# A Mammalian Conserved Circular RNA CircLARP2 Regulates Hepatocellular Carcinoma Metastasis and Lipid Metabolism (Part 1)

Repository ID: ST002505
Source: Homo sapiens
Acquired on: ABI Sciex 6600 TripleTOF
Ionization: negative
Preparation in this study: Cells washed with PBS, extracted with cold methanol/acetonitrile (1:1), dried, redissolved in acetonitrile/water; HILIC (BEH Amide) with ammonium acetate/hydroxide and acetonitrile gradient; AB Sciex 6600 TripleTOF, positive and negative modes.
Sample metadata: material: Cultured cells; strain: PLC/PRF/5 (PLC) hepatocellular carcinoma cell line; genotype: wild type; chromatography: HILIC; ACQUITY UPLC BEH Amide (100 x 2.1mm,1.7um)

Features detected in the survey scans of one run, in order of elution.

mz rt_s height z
295.993 525 1.7e3 -
174.946 526 2.7e3 -
138.020 526 1.2e3 -
372.971 527 1.9e3 1
380.016 527 1.1e3 -
385.007 527 1.5e3 1
217.002 529 2.0e3 -
280.033 529 1.2e3 -
293.997 529 2.5e3 -
173.104 529 1.4e3 -
368.058 530 3.1e3 -
94.982 530 1.7e3 -
131.082 530 1.4e3 -
112.040 531 2.0e3 -
176.936 531 2.0e3 -
248.022 532 1.3e3 -
112.011 532 1.2e3 -
404.002 532 1.2e3 -
372.966 532 2.0e3 -
217.005 533 2.1e3 -
323.030 533 1.6e3 1
234.913 534 2.1e3 -
426.083 534 2.5e3 -
323.026 534 1.8e3 -
295.999 534 1.5e3 -
236.906 537 1.5e3 -
427.080 538 1.9e3 -
190.018 538 1.2e3 -
193.024 539 2.2e3 -
385.006 539 1.4e3 -
372.968 539 1.8e3 -
147.029 540 1.5e3 -
248.022 540 1.6e3 -
683.268 540 2.2e3 -
323.030 541 1.2e3 -
234.912 541 2.4e3 -
247.039 541 1.9e3 -
201.027 542 1.2e3 -
295.992 542 1.1e3 -
427.075 542 2.0e3 -
